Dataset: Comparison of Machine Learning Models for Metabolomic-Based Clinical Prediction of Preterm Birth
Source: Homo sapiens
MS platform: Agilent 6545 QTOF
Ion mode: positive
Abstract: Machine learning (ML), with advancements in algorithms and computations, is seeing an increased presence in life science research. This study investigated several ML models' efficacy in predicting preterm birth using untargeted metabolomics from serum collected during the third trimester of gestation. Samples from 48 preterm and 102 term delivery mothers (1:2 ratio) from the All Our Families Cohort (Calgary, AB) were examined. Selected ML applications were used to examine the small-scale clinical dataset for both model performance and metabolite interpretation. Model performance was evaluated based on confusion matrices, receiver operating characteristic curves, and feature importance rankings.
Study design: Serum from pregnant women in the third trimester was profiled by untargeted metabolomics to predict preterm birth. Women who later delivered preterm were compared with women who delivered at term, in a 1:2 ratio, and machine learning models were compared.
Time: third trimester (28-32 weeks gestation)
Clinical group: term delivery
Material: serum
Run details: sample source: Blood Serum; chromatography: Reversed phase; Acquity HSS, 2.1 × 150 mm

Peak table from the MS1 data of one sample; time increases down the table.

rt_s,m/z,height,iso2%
451,247.129,2.1e3,-
451,295.187,1.1e3,-
452,217.119,6.6e2,-
452,277.140,1.4e3,-
452,403.228,6.5e2,-
453,418.754,1.0e3,-
453,184.169,6.4e2,-
453,337.161,1.3e3,-
453,550.331,1.2e3,-
453,295.150,1.1e3,-
454,440.266,2.2e3,-
454,484.292,1.9e3,-
454,367.209,9.7e2,-
454,396.240,2.0e3,-
454,393.187,9.2e2,-
454,594.358,7.0e2,-
454,462.278,2.5e3,-
454,506.305,1.7e3,-
454,528.318,1.5e3,-
454,221.151,6.6e2,-
454,572.846,5.2e2,-
455,374.226,9.7e2,-
455,329.156,5.4e2,-
455,219.135,1.0e3,-
455,769.490,6.6e2,-
455,418.253,2.1e3,-
455,259.093,1.7e3,-
455,506.806,1.0e3,-
455,451.228,5.9e2,-
455,429.274,5.5e2,-
456,158.154,3.2e3,-
456,462.780,1.1e3,-
456,484.794,8.9e2,-
456,239.125,3.8e3,-
456,132.004,1.6e3,-
456,261.107,1.4e3,-
456,405.250,1.1e3,-
456,637.411,1.1e3,-
456,148.562,1.1e3,-
456,725.464,1.0e3,-
456,199.132,9.4e2,-
456,572.344,8.0e2,-
457,681.437,1.1e3,-
457,593.385,8.6e2,-
457,239.162,7.6e2,-
457,255.090,5.6e2,-
457,301.140,7.7e2,-
457,136.059,6.9e2,-
458,68.993,1.2e3,-
459,238.141,9.1e2,-
460,447.255,5.6e2,-
460,286.142,1.8e3,-
460,225.127,1.3e3,-
460,549.356,9.5e2,-
460,249.109,7.9e2,-
460,221.114,6.5e2,-
461,500.377,5.5e2,-
461,425.243,5.3e2,-
461,277.140,2.9e3,-
461,295.187,1.0e3,-
461,339.176,6.3e2,-
462,315.215,1.6e3,-
462,203.104,2.3e3,-
462,548.339,2.1e3,-
462,206.117,1.2e3,-
462,268.187,1.6e3,-
462,303.267,9.6e2,-
463,288.645,1.2e3,-
463,181.122,1.1e3,-
463,541.273,1.1e3,-
463,232.996,5.3e2,-
463,279.155,3.0e3,-
463,519.292,2.8e3,-
463,274.022,6.1e2,-
463,228.196,3.6e3,-
463,231.062,2.0e3,-
463,163.039,6.3e2,-
464,253.140,3.5e3,-
464,237.146,1.4e3,-
464,289.145,5.6e2,-
464,331.114,9.8e2,-
464,297.166,8.7e2,-
464,185.154,5.4e2,-
465,289.200,2.2e3,-
465,271.189,2.4e3,-
465,213.128,1.3e3,-
465,184.591,1.2e3,-
465,147.030,8.7e2,-
465,281.172,1.1e3,-
465,333.165,7.4e2,-
465,180.102,7.3e2,-
466,329.193,7.2e2,-
466,223.167,6.2e2,-
467,294.205,6.2e2,-
468,255.167,1.8e3,-
468,316.187,1.4e3,-
468,363.213,6.9e2,-
468,327.191,6.0e2,-
469,195.101,5.3e2,-
469,172.169,1.6e3,-
